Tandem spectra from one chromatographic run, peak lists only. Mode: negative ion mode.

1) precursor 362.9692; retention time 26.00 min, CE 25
202.0788 100
318.9800 31
168.9893 30
118.9923 12
202.1012 10
202.0501 7
202.0442 5
202.1075 5

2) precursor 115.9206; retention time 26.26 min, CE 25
115.9204 100
99.9255 63
97.9311 9
102.9256 6

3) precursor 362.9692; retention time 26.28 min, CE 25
202.0788 100
168.9893 37
318.9798 36
202.1012 12
118.9923 11
202.1074 5

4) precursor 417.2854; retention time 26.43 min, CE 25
202.0788 100
202.1011 10
202.0504 6
75.0084 4

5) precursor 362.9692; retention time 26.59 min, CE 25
202.0788 100
168.9893 29
318.9801 18
118.9923 11
202.1011 9
202.0505 6
202.0442 4
202.1075 4

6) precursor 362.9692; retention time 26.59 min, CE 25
202.0788 100
168.9893 23
318.9800 23
202.1011 10
118.9923 9
202.0500 7

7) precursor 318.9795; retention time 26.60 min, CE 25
202.0788 100
168.9893 88
318.9799 48
118.9923 40
202.1013 12
169.9926 5
202.1141 5
202.1073 5

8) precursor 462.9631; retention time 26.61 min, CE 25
202.0788 100
202.1013 8
218.9862 5
168.9892 4

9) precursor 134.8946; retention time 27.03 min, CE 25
134.8944 100
99.9254 8
79.0171 6

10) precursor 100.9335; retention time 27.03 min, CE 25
100.9333 100
83.9305 13
51.5217 8
75.7224 7
74.3192 6
72.1925 6

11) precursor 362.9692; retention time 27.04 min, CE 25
202.0788 100
168.9893 55
318.9798 33
118.9924 16
202.0960 13
202.1006 10
202.1075 6

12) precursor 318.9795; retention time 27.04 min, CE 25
202.0788 100
168.9893 83
318.9797 47
118.9924 36
202.1010 12
202.1075 6

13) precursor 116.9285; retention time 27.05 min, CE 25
116.9282 100
99.9255 56
73.0291 6

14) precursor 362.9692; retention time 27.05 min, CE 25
202.0788 100
168.9893 25
318.9800 13
202.1011 10
202.0499 10
118.9922 9
202.8866 4

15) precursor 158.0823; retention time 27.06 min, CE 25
158.0821 100
62.9244 16
75.3943 16
61.2309 15
93.2945 15
149.9051 15
77.6266 14
84.7143 13
106.5054 12
97.3120 12
95.3220 12

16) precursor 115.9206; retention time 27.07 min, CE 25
115.9204 100
99.9254 49
82.9927 7
73.1043 6

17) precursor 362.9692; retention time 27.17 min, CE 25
202.0788 100
168.9893 23
318.9799 20
202.1012 11
202.0501 8
118.9923 6

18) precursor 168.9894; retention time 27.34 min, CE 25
168.9893 100
73.5310 6
81.3251 5
125.2478 5
127.5777 5
166.2430 4
83.4086 4
99.6705 4
111.8937 4
62.9969 4

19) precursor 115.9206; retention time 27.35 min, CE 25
115.9204 100
99.9255 69
52.9043 7
81.1128 7

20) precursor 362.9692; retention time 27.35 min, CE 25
202.0788 100
318.9798 52
168.9893 35
202.1012 12
118.9923 11
202.1075 5
202.1136 5

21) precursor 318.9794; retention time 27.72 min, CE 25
202.0788 100
168.9893 57
318.9798 40
118.9923 27
202.1011 11
202.1075 6

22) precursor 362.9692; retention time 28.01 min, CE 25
202.0788 100
168.9893 22
318.9799 17
202.1011 11
118.9923 7
202.0504 7

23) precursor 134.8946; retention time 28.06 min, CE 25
134.8944 100
99.9253 8
56.0842 5
61.0837 5
81.9523 5
80.0763 5

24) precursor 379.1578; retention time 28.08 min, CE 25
202.0788 100
379.1585 12
202.1012 10
202.0504 7

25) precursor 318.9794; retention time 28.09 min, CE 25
318.9798 100
168.9893 77
202.0788 39
118.9923 25
202.1011 5

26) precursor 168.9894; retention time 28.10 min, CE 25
168.9895 100
107.9055 34
88.0962 33
132.0503 33
149.0979 32
57.0594 32
121.8929 32
51.9860 31

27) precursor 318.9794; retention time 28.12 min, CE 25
202.0788 100
168.9893 79
318.9797 48
118.9923 40
202.1010 10
202.1079 5

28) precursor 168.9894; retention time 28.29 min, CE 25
168.9894 100
58.3134 21
75.6800 19
56.9996 18
70.2978 17
100.8048 17
78.7809 16
105.7796 16
68.6752 16
102.7426 15
88.2183 15
64.2013 15
75.3729 15

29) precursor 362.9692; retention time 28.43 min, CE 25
202.0788 100
168.9893 20
318.9800 16
202.1014 10
202.0497 10
118.9923 7

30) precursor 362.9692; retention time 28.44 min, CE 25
202.0788 100
318.9798 71
168.9893 43
118.9923 11
202.1010 10
319.9830 7
202.1080 5
202.1134 4

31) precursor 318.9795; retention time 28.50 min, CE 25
202.0788 100
318.9795 57
168.9894 42
118.9924 16
202.1012 11
202.0504 7

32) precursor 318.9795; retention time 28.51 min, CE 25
202.0788 100
168.9893 27
318.9799 18
202.1013 11
118.9923 10

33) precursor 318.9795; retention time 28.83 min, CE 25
202.0788 100
318.9797 93
168.9893 76
118.9924 22
202.1012 12
202.1075 7

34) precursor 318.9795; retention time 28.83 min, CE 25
318.9798 100
168.9893 65
202.0788 58
118.9923 15
202.1013 7
202.1076 4
169.9926 3

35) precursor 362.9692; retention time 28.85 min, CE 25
202.0788 100
318.9797 49
168.9894 23
202.1012 13
202.1075 6
118.9924 5
319.9827 4

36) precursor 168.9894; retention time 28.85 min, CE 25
168.9892 100
150.1336 26
53.4707 23
58.0382 23
75.4948 23
71.5556 22
63.6159 20
62.5857 19

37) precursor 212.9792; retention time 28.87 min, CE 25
202.0788 100
202.1010 11
202.0504 9

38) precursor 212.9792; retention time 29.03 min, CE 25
202.0788 100
202.1011 10
202.1074 4

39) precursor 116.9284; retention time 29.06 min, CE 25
99.9255 100
116.9282 67
55.4255 20
73.1535 19
96.1370 18
97.6685 17
71.6056 17
90.7415 16
77.3689 16
53.5593 16
74.6528 15

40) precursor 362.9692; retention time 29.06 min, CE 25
202.0788 100
168.9893 27
318.9799 18
202.1011 11
118.9923 8
202.0499 7
202.0444 7
202.1074 5

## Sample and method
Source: Homo sapiens
Acquired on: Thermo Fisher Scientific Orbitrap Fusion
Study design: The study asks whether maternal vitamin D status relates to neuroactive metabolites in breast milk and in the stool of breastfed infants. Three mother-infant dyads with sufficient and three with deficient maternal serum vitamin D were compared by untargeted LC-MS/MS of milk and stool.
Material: infant stool
Extract: methanol
Clinical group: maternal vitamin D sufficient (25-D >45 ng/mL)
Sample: sample source: Infant Stool MS Ionization; vitamin d status: High
Study: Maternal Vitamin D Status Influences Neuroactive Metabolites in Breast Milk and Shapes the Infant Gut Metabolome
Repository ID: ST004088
